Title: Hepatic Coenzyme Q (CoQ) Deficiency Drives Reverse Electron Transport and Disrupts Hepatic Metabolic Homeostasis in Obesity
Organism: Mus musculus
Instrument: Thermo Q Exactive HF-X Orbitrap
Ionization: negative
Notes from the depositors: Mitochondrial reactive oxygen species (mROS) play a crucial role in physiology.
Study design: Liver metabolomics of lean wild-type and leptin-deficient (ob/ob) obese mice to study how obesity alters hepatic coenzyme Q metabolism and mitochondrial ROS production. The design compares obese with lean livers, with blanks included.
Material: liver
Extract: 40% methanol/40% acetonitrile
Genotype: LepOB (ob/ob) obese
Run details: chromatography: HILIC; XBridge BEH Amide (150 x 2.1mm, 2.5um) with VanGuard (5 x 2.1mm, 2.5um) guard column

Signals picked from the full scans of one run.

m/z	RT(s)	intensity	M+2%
266.148	70	1.8e5	-
475.343	70	1.2e5	-
182.955	70	7.1e4	-
191.108	70	4.2e4	-
227.794	70	4.0e4	-
224.028	70	2.6e4	-
333.171	71	1.7e5	-
223.029	71	1.5e5	-
309.175	71	1.5e5	-
157.024	71	1.1e5	-
332.990	71	7.8e4	-
415.994	71	7.3e4	-
263.133	71	6.5e4	-
240.060	71	5.9e4	-
211.134	71	5.8e4	-
151.040	71	5.8e4	-
233.104	71	5.6e4	-
745.504	71	5.1e4	-
235.091	71	3.2e4	-
596.527	71	3.2e4	-
92.977	71	2.6e4	-
205.124	71	1.6e4	-
363.252	72	2.0e5	-
363.182	72	1.6e5	-
888.580	72	1.2e5	-
334.987	72	5.2e4	-
771.522	72	4.2e4	-
946.584	72	2.8e4	-
391.177	72	2.2e4	-
163.908	72	1.8e4	-
862.564	74	1.5e5	-
760.495	74	1.4e5	-
188.987	74	8.1e4	-
231.034	74	8.1e4	-
337.237	74	7.1e4	-
315.254	74	6.3e4	-
746.513	74	6.1e4	-
786.511	74	5.9e4	-
361.237	74	4.2e4	-
251.202	75	2.1e5	-
747.520	75	2.0e5	-
814.563	75	1.9e5	-
239.129	75	1.6e5	-
241.217	75	1.5e5	-
393.192	75	1.0e5	-
379.213	75	7.5e4	-
87.045	75	5.6e4	-
335.221	75	5.0e4	-
196.025	75	3.8e4	-
299.260	75	3.4e4	-
323.150	75	2.6e4	-
483.312	76	1.8e5	-
742.541	76	1.1e5	-
179.065	76	1.0e5	-
431.244	76	8.9e4	-
405.229	76	7.9e4	-
773.536	76	6.6e4	-
233.155	76	6.4e4	-
271.228	76	6.4e4	-
212.003	76	4.8e4	-
379.177	76	4.5e4	-
235.101	76	4.2e4	-
365.197	76	4.2e4	-
772.529	76	3.3e4	-
872.634	76	2.9e4	-
313.239	76	2.6e4	-
145.077	77	1.5e5	-
295.228	77	1.3e5	-
213.186	77	6.7e4	-
171.139	79	1.5e5	-
499.307	79	1.4e5	-
229.181	79	1.3e5	-
185.155	79	1.1e5	-
883.538	79	1.0e5	-
269.212	79	8.9e4	-
857.522	79	7.7e4	-
137.927	79	7.6e4	-
221.155	79	4.6e4	-
209.119	79	3.7e4	-
116.935	80	1.8e5	-
204.964	80	1.6e5	-
501.323	80	1.0e5	-
173.119	80	8.3e4	-
761.584	80	4.1e4	-
190.884	80	3.8e4	-
192.884	80	3.0e4	-
219.999	80	2.8e4	-
183.103	80	2.1e4	-
199.134	80	1.9e4	-
148.939	80	1.8e4	-
433.229	80	1.8e4	-
148.873	80	1.7e4	-
252.080	80	1.7e4	-
167.072	80	1.6e4	-
241.145	80	1.6e4	-
234.976	81	2.1e5	-
235.974	81	2.0e5	-
237.840	81	1.9e5	-
150.903	81	1.7e5	-
76.970	81	1.3e5	-
512.269	81	1.2e5	-
456.996	81	1.2e5	-
332.982	81	1.0e5	-
132.982	81	8.1e4	-
158.939	81	7.0e4	-
300.010	81	6.9e4	-
532.982	81	6.8e4	-
414.985	81	5.7e4	-
202.988	81	4.2e4	-
355.996	81	3.5e4	-
538.999	81	3.2e4	-
126.953	81	3.2e4	-
378.986	81	2.9e4	-
359.015	81	2.6e4	-
290.971	81	2.5e4	-
140.925	81	2.3e4	-
98.956	81	2.0e4	-
171.067	81	2.0e4	-
231.019	81	2.0e4	-
314.980	81	2.0e4	-
614.985	81	1.9e4	-
178.986	81	1.7e4	-
150.002	81	1.6e4	-
105.955	82	2.0e5	-
236.879	82	9.8e4	-
236.972	82	6.9e4	-
212.835	82	6.1e4	-
216.946	82	5.1e4	-
239.838	82	3.6e4	-
75.009	82	3.0e4	-
146.877	82	3.0e4	-
224.993	82	2.9e4	-
166.984	82	2.5e4	-
96.970	82	2.3e4	-
178.838	82	2.3e4	-
216.887	82	2.0e4	-
180.917	82	1.7e4	-
859.537	84	2.3e4	-
887.562	85	5.5e4	-
214.833	86	5.0e4	-
202.027	86	4.4e4	-
146.876	86	3.3e4	-
178.837	86	3.1e4	-
118.041	86	2.7e4	-
216.831	86	1.9e4	-
179.880	88	1.6e5	-
381.010	88	1.4e5	-
256.996	88	1.3e5	-
119.035	88	1.2e5	-
221.038	88	1.1e5	-
271.810	88	7.3e4	-
103.040	88	7.2e4	-
115.921	88	7.1e4	-
338.999	88	6.8e4	-
196.995	88	6.5e4	-
115.040	88	6.3e4	-
181.878	88	6.1e4	-
217.061	88	5.8e4	-
239.970	88	5.5e4	-
247.810	88	3.9e4	-
146.941	88	3.8e4	-
112.986	88	3.7e4	-
143.072	88	3.7e4	-
138.020	88	3.4e4	-
181.876	88	3.4e4	-
117.056	88	3.3e4	-
421.002	88	3.2e4	-
169.087	88	3.1e4	-
86.000	88	3.1e4	-
357.994	88	2.9e4	-
149.904	88	2.9e4	-
165.020	88	2.8e4	-
206.013	88	2.8e4	-
80.965	88	2.6e4	-
130.944	88	2.3e4	-
236.977	88	2.0e4	-
302.999	88	2.0e4	-
195.051	88	1.9e4	-
192.958	88	1.8e4	-
146.998	88	1.7e4	-
227.129	88	1.6e4	-
204.970	88	1.6e4	-
180.918	89	2.4e4	-
141.079	89	1.6e4	-
105.955	90	2.0e5	-
248.803	90	1.9e5	16
189.008	90	9.0e4	-
238.878	90	8.4e4	-
136.862	90	7.8e4	-
272.848	90	7.0e4	-
156.874	90	4.5e4	-
203.820	90	4.0e4	-
141.047	90	3.8e4	-
463.013	90	3.2e4	-
241.969	90	3.2e4	-
706.637	90	2.7e4	-
119.976	90	2.4e4	-
182.872	90	2.0e4	-
203.930	90	1.9e4	-
773.536	90	1.7e4	-
337.736	90	1.7e4	-
183.913	91	6.6e4	-
140.987	91	3.5e4	-
161.865	91	2.8e4	-
96.976	91	2.3e4	-
112.923	93	1.6e5	-
335.738	93	2.3e4	-
333.740	94	1.6e4	-
121.030	95	1.8e5	-
121.913	95	2.4e4	-
155.839	95	1.6e4	-
204.970	96	2.2e4	-
290.755	98	2.9e4	-
898.583	98	1.6e4	-
199.824	99	2.1e5	-
203.820	99	7.6e4	-
78.919	100	6.1e4	-
216.924	100	3.5e4	-
224.804	100	3.3e4	-
418.326	102	2.0e4	-
99.926	102	1.9e4	-
255.771	102	1.9e4	-
114.920	103	6.5e4	-
137.072	103	3.3e4	-
119.062	103	2.7e4	-
314.729	103	2.5e4	-
312.731	103	2.0e4	-
253.773	103	1.6e4	-
158.911	105	1.2e5	-
313.079	105	3.5e4	-
417.322	106	7.9e4	-
114.902	106	6.3e4	-
173.958	106	4.1e4	-
204.971	106	3.2e4	-
352.213	106	3.0e4	-
108.996	106	3.0e4	-
200.120	106	2.7e4	-
127.999	106	2.7e4	-
926.613	106	2.2e4	-
161.884	106	2.2e4	-
206.943	106	1.9e4	-
365.268	106	1.8e4	-
112.041	106	1.7e4	-
223.020	107	1.9e5	-
76.970	107	1.7e5	-
99.006	107	1.6e5	-
149.109	107	1.5e5	-
82.030	107	1.1e5	-
114.921	107	9.9e4	-
181.010	107	9.9e4	-
176.984	107	9.6e4	-
123.057	107	8.7e4	-
80.917	107	8.6e4	-
135.093	107	5.2e4	-
133.077	107	5.1e4	-
95.980	107	4.5e4	-
161.885	107	3.6e4	-
163.088	107	3.6e4	-
196.025	107	3.5e4	-
205.160	107	2.8e4	-
174.955	107	2.7e4	-
81.046	107	2.4e4	-
221.105	107	2.1e4	-
187.101	107	2.0e4	-
251.839	107	1.7e4	-
123.020	107	1.6e4	-
236.005	108	9.6e4	-
110.976	108	8.6e4	-
269.249	108	4.2e4	-
337.237	108	3.6e4	-
213.016	108	1.7e4	-
309.205	108	1.7e4	-
265.075	110	1.5e5	-
185.155	110	1.2e5	-
267.091	110	1.2e5	-
129.056	110	1.0e5	-
177.041	110	9.8e4	-
205.036	110	9.7e4	-
297.244	110	8.2e4	-
241.218	110	7.9e4	-
221.155	110	5.9e4	-
269.212	110	5.3e4	-
213.186	110	5.1e4	-
187.134	110	4.9e4	-
223.035	110	4.1e4	-
215.015	110	2.4e4	-
145.077	111	2.1e5	-
740.526	111	1.9e5	-
806.501	111	1.8e5	-
742.541	111	1.7e5	-
714.510	111	1.7e5	-
213.114	111	1.5e5	-
838.564	111	1.3e5	-
909.553	111	1.2e5	-
808.516	111	1.2e5	-
736.494	111	1.1e5	-
115.077	111	1.1e5	-
890.596	111	1.0e5	-
761.584	111	9.9e4	-
173.119	111	9.6e4	-
121.041	111	9.3e4	-
251.086	111	8.5e4	-
814.563	111	7.8e4	-
159.103	111	7.6e4	-
134.047	111	7.5e4	-
833.521	111	7.4e4	-
782.500	111	6.5e4	-
501.322	111	6.2e4	-
299.259	111	5.4e4	-
912.571	111	5.0e4	-
722.515	111	3.7e4	-
331.192	111	3.3e4	-
135.045	111	2.9e4	-
185.119	111	2.8e4	-
792.578	111	2.7e4	-
830.594	111	2.2e4	-
169.124	111	2.0e4	-
127.077	111	1.9e4	-
791.566	111	1.8e4	-
201.113	111	1.6e4	-
335.223	112	3.2e4	-
174.017	112	2.8e4	-
175.098	112	2.6e4	-
187.098	112	2.2e4	-
94.975	112	2.1e4	-
267.748	114	2.1e5	-
269.746	114	1.5e5	-
361.202	114	1.3e5	-
136.967	114	1.3e5	-
265.750	114	1.3e5	-
171.103	114	1.2e5	-
227.794	114	1.0e5	-
165.056	114	9.5e4	-
242.176	114	8.1e4	-
138.965	114	5.1e4	-
271.744	114	4.1e4	-
312.731	114	3.0e4	-
333.207	114	2.2e4	-
163.908	114	1.8e4	-
114.902	115	6.9e4	-
621.306	115	6.5e4	-
92.977	115	5.0e4	-
157.087	115	5.0e4	-
136.991	115	2.0e4	-
97.030	115	1.6e4	-
149.945	116	2.0e5	-
114.921	116	1.6e5	-
232.764	116	1.3e5	-
137.918	116	9.2e4	-
98.907	116	5.7e4	-
142.015	116	3.1e4	-
100.905	116	2.4e4	-
120.017	116	1.9e4	-
125.036	118	1.4e5	-
76.970	118	1.3e5	-
301.104	118	1.0e5	-
160.908	118	1.0e5	-
117.019	118	6.1e4	-
71.014	118	5.9e4	-
276.714	118	5.2e4	-
189.004	118	4.9e4	-
142.998	118	4.4e4	-
596.288	118	4.3e4	-
180.034	118	4.1e4	-
278.712	118	4.1e4	-
139.916	118	3.4e4	-
266.041	118	2.8e4	-
274.716	118	2.6e4	-
280.709	118	2.5e4	-
100.904	118	1.9e4	-
270.893	118	1.8e4	-
264.043	119	8.7e4	-
181.917	119	7.4e4	-
144.854	119	4.3e4	-
205.834	119	4.3e4	-
183.865	119	2.9e4	-
203.836	119	2.6e4	-
160.849	119	1.7e4	-
145.051	119	1.6e4	-
212.075	119	1.6e4	-
129.019	120	2.1e5	-
204.858	120	2.1e5	-
158.870	120	1.7e5	-
291.793	120	1.5e5	-
156.872	120	1.1e5	-
293.791	120	9.7e4	-
171.848	120	9.1e4	-
272.944	120	8.3e4	-
289.795	120	8.3e4	-
270.946	120	8.1e4	-
142.917	120	8.1e4	-
140.919	120	7.3e4	-
313.696	120	5.0e4	-
160.868	120	4.8e4	-
311.698	120	3.7e4	-
226.871	120	3.5e4	-
142.856	120	3.2e4	-
210.008	120	2.6e4	-
871.694	120	2.3e4	-
72.993	120	2.0e4	-
